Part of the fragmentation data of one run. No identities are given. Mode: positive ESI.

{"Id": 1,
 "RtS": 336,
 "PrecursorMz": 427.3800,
 "mz": [59.0625, 105.0272, 121.1010, 139.1106, 149.0180, 185.1151, 203.1253, 297.2422, 297.2502, 315.2557, 341.1316, 344.9875, 383.1739, 427.3815],
 "intensity": [4, 7, 9, 10, 6, 95, 18, 5, 6, 21, 9, 4, 23, 100]}

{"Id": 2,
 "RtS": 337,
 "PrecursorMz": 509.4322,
 "mz": [59.0615, 118.0852, 119.0255, 177.0927, 301.1442, 451.3670, 451.3864, 453.1294, 509.4307],
 "intensity": [25, 5, 11, 3, 6, 8, 4, 4, 100]}

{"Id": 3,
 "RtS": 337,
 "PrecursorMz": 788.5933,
 "mz": [184.0727, 730.5391, 788.5897],
 "intensity": [11, 100, 36]}

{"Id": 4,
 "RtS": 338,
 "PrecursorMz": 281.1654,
 "mz": [121.0282, 149.0224, 150.0257, 151.0280, 205.0822, 206.0899, 207.0913, 281.1656],
 "intensity": [5, 65, 91, 100, 6, 9, 24, 29]}

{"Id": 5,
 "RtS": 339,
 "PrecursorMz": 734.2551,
 "mz": [184.0713, 616.1770, 674.2252],
 "intensity": [8, 100, 23]}

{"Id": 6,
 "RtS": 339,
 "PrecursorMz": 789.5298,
 "mz": [184.0717, 730.5381, 731.5385],
 "intensity": [12, 4, 100]}

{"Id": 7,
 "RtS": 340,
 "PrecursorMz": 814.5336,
 "mz": [184.0716, 625.5169, 756.5536],
 "intensity": [10, 4, 100]}

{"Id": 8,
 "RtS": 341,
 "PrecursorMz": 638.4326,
 "mz": [88.1120, 335.1782, 453.1237, 509.1854, 565.2474, 621.3126, 638.4316],
 "intensity": [17, 5, 5, 19, 14, 100, 92]}

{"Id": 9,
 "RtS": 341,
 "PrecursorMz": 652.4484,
 "mz": [101.1076, 102.1256, 319.2572, 337.2813, 495.2814, 551.3356, 617.5110, 635.3423, 635.3741, 635.4055, 635.5194, 652.4431],
 "intensity": [4, 22, 1, 1, 6, 8, 6, 2, 5, 3, 3, 100]}

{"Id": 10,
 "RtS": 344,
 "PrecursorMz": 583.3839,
 "mz": [163.1104, 219.1736, 583.3906],
 "intensity": [4, 100, 83]}

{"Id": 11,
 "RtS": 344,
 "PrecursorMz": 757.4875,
 "mz": [124.9994, 184.0724, 185.0753, 755.1437],
 "intensity": [7, 100, 45, 15]}

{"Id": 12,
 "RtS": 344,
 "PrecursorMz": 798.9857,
 "mz": [149.0277, 167.0311, 184.0771, 279.1506, 279.1678, 391.2848, 391.3162, 392.2850, 599.4962, 614.5041, 740.5701, 757.5684, 780.5297, 780.5623, 781.5434],
 "intensity": [16, 17, 100, 10, 5, 73, 6, 9, 11, 12, 4, 17, 13, 13, 13]}

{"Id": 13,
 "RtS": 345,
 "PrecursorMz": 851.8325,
 "mz": [184.0737, 647.5069, 668.5911, 669.4846, 792.5720, 793.4803, 793.5574, 826.5345, 826.5573, 830.5699, 831.5719, 832.5778, 833.5855],
 "intensity": [32, 9, 6, 93, 12, 91, 100, 7, 6, 34, 42, 5, 14]}

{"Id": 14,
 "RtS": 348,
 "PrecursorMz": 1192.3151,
 "mz": [619.4697, 725.5612, 726.5554, 743.4691, 756.5506, 767.4658, 778.5377, 780.5510, 800.5379, 801.5520, 802.5383, 803.5456, 804.5438, 826.5374, 827.5379, 852.5528, 1192.3154],
 "intensity": [2, 4, 3, 5, 2, 2, 21, 5, 3, 4, 57, 6, 3, 18, 2, 3, 100]}

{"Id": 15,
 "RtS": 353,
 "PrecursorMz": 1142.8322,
 "mz": [184.0726, 542.4927, 666.4752, 666.5065, 703.5682, 704.5803, 725.5630, 726.5576, 778.5333, 779.5205, 780.5497, 782.5604, 802.5095, 802.5433, 803.5438, 804.5440, 804.5721, 806.5480, 806.5862, 1142.8265],
 "intensity": [4, 4, 5, 5, 22, 4, 75, 22, 18, 4, 10, 5, 4, 13, 5, 10, 6, 5, 4, 100]}

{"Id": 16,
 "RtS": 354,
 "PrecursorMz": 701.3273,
 "mz": [119.0832, 120.0988, 124.9984, 184.0696, 184.0795, 531.3895, 550.4011, 562.3359, 683.5505, 684.4364, 684.4891, 684.5151],
 "intensity": [8, 15, 16, 100, 33, 8, 58, 8, 37, 18, 83, 18]}

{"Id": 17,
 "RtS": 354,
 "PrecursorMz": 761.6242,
 "mz": [184.0732, 703.5775],
 "intensity": [21, 100]}

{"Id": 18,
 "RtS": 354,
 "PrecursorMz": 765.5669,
 "mz": [184.0726, 542.4854, 542.5090, 543.4810, 543.5002, 580.5362, 621.4969, 622.4833, 623.4954, 624.5108, 666.4854, 667.5053, 703.5721, 706.5384, 707.5433, 725.5582, 726.5612, 728.5584, 730.5391, 745.4799, 745.5537, 746.4645, 746.4954, 756.5528, 756.5786, 757.5275, 757.5585, 765.5635],
 "intensity": [21, 3, 2, 2, 2, 8, 4, 3, 4, 10, 14, 5, 7, 10, 42, 43, 34, 2, 4, 9, 2, 3, 3, 10, 6, 4, 13, 100]}

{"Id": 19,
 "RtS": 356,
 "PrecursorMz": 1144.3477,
 "mz": [184.0755, 621.4963, 666.4833, 667.4835, 703.5748, 703.6057, 704.5845, 725.5585, 726.5476, 726.5784, 726.6097, 727.5723, 728.5214, 745.4602, 778.5218, 778.5460, 779.5480, 780.5477, 781.5486, 782.5809, 783.5562, 803.5369, 804.5195, 804.5519, 805.5586, 806.5685, 807.5628, 828.5504],
 "intensity": [16, 6, 10, 7, 64, 17, 18, 100, 35, 12, 11, 6, 20, 7, 14, 9, 16, 12, 5, 19, 9, 13, 12, 31, 18, 6, 9, 10]}

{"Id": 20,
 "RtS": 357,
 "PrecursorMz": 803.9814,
 "mz": [146.9810, 184.0728, 185.0764, 599.5024, 620.4792, 621.4840, 744.4734, 744.5516, 745.4756, 745.5583, 778.5343, 779.5406, 782.5710, 783.5732, 784.5816, 801.9894],
 "intensity": [6, 59, 5, 13, 5, 74, 4, 7, 93, 100, 14, 10, 50, 67, 22, 5]}

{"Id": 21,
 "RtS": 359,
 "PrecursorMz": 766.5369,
 "mz": [577.5207, 583.4665, 625.5158, 707.4576, 708.5486, 749.5306, 766.5411],
 "intensity": [56, 8, 2, 11, 3, 7, 100]}

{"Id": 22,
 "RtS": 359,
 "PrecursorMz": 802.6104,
 "mz": [184.0724, 219.1735, 220.1777, 619.4698, 743.4613, 744.5551, 785.5321],
 "intensity": [16, 16, 7, 7, 8, 100, 4]}

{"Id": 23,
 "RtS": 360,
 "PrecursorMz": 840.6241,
 "mz": [184.0725, 782.5718, 840.6161],
 "intensity": [10, 100, 33]}

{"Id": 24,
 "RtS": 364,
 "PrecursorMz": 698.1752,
 "mz": [521.1390, 594.1674, 638.1566, 656.1711, 681.4763, 698.1805],
 "intensity": [10, 15, 100, 13, 7, 54]}

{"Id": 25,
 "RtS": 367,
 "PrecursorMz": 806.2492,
 "mz": [86.0970, 124.9995, 184.0723, 184.8569, 184.9648, 185.0652, 185.1682, 478.3298, 496.3414, 550.3308, 623.5046, 804.0009],
 "intensity": [5, 12, 100, 10, 6, 9, 6, 4, 10, 5, 4, 34]}

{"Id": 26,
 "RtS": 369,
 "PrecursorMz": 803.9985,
 "mz": [184.0725, 185.0740, 745.4708, 758.5598, 782.5701, 783.5698, 784.5782],
 "intensity": [50, 4, 6, 5, 80, 100, 34]}

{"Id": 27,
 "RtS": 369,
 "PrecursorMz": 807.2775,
 "mz": [86.0972, 124.9995, 184.0722, 184.9616, 185.0746, 805.0010],
 "intensity": [4, 9, 100, 4, 22, 13]}

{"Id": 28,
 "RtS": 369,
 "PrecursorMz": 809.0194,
 "mz": [124.9994, 184.0725, 185.0756, 186.0772, 805.9984],
 "intensity": [6, 100, 35, 14, 5]}

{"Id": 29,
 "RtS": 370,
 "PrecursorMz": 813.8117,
 "mz": [184.0720, 342.3097, 478.3299, 627.5388, 628.5350, 630.5116, 754.5093],
 "intensity": [7, 5, 7, 19, 100, 7, 5]}

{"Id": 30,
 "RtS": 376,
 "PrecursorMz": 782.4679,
 "mz": [86.0971, 124.9991, 184.0719, 184.8557, 184.9607, 185.1670, 496.3400, 780.0776],
 "intensity": [4, 10, 100, 4, 7, 5, 8, 20]}

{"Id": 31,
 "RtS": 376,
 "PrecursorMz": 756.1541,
 "mz": [184.0713, 496.3308],
 "intensity": [100, 13]}

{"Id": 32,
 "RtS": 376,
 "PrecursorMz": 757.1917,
 "mz": [184.0737, 185.0730, 616.5422],
 "intensity": [100, 11, 8]}

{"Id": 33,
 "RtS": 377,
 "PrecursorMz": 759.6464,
 "mz": [86.0964, 124.9984, 184.0713, 184.8562, 184.9643, 185.0734, 496.3398, 497.3436, 757.1542],
 "intensity": [5, 11, 100, 8, 4, 46, 4, 6, 25]}

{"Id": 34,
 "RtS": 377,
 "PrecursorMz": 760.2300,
 "mz": [124.9991, 184.0722, 185.0750, 186.0770, 758.1490],
 "intensity": [7, 100, 38, 13, 4]}

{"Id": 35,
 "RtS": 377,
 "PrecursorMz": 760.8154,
 "mz": [124.9993, 184.0724, 185.0749, 186.0768, 758.1550],
 "intensity": [9, 100, 58, 37, 15]}

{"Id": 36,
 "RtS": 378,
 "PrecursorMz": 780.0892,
 "mz": [146.9808, 184.0721, 185.0759, 575.5062, 597.4849, 721.4775, 758.5656, 759.5755, 760.5787],
 "intensity": [7, 45, 4, 17, 70, 100, 93, 73, 36]}

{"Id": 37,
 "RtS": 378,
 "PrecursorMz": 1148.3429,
 "mz": [184.0711, 721.4755, 758.5694, 759.5733, 780.5539, 781.5598, 1148.3448],
 "intensity": [6, 8, 75, 5, 100, 7, 27]}

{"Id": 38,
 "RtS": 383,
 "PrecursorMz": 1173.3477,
 "mz": [184.0710, 721.4656, 721.4855, 746.5651, 747.4804, 747.5788, 758.5688, 758.6030, 760.5917, 768.5629, 780.5561, 781.5519, 781.6044, 782.5596, 784.5867, 785.5683, 785.5981, 786.5842, 804.5298, 804.5643, 806.5729, 807.5603, 808.5733, 808.6021, 808.6335, 821.6017, 830.5800, 1173.3348],
 "intensity": [11, 6, 3, 11, 3, 4, 35, 8, 4, 3, 45, 19, 3, 27, 64, 3, 4, 3, 4, 15, 38, 17, 9, 4, 3, 3, 20, 100]}

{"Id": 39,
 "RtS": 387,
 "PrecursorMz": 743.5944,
 "mz": [184.0730, 314.2819, 600.5073, 601.5054, 601.5329, 602.5145],
 "intensity": [26, 6, 19, 11, 4, 100]}

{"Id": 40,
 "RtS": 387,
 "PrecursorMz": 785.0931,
 "mz": [124.9997, 184.0727, 185.0748, 782.0905],
 "intensity": [9, 100, 12, 5]}

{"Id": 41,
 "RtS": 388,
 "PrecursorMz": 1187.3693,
 "mz": [184.0724, 747.4920, 772.5860, 784.5863, 785.5927, 806.5682, 807.5704, 1187.3646],
 "intensity": [5, 5, 9, 78, 8, 100, 9, 24]}

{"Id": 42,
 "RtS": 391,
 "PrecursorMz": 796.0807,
 "mz": [184.0727, 623.5013, 747.4905, 748.4941, 766.5726, 784.5858, 785.5874, 794.0431, 796.0741],
 "intensity": [100, 5, 8, 6, 4, 53, 49, 4, 15]}

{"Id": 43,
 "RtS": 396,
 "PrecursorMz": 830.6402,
 "mz": [184.0727, 647.5003, 771.4952, 772.5869],
 "intensity": [11, 7, 8, 100]}

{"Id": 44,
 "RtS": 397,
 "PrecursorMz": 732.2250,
 "mz": [184.0724, 185.0749],
 "intensity": [100, 10]}

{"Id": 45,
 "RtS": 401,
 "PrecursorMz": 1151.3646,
 "mz": [184.0729, 723.4953, 760.5858, 761.5893, 782.5698, 783.5737, 1151.3695],
 "intensity": [6, 8, 82, 8, 100, 9, 24]}

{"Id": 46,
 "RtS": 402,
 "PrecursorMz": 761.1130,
 "mz": [86.0973, 124.9996, 184.0724, 184.9612, 185.0744, 496.3411, 758.1641],
 "intensity": [6, 13, 100, 5, 11, 4, 7]}

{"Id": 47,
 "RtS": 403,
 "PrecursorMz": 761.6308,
 "mz": [86.0975, 124.9998, 184.0726, 184.8575, 184.9618, 185.0747, 497.3449, 759.1644],
 "intensity": [5, 12, 100, 8, 6, 42, 6, 25]}

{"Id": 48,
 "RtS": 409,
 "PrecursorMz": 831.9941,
 "mz": [184.0726, 649.5178, 773.5125, 786.6008, 810.5977, 811.6060, 812.6075],
 "intensity": [38, 38, 43, 24, 94, 100, 25]}

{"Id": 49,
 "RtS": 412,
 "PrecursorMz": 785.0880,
 "mz": [184.0720, 185.0777, 760.5833, 761.5857, 761.6052, 782.5491, 783.5804, 785.0857],
 "intensity": [100, 10, 12, 7, 7, 7, 11, 7]}

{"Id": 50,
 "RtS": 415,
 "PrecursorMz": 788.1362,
 "mz": [124.9997, 184.0725, 185.0753, 186.0773, 785.0909],
 "intensity": [8, 100, 35, 7, 4]}

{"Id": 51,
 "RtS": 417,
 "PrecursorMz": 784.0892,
 "mz": [184.0724, 185.0766, 759.5732, 764.6059, 780.5502],
 "intensity": [100, 5, 5, 7, 5]}

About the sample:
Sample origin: Mus musculus
Sample: strain: C57BL/6; material: plasma; treatment: control diet; time: 24 weeks of age
Study: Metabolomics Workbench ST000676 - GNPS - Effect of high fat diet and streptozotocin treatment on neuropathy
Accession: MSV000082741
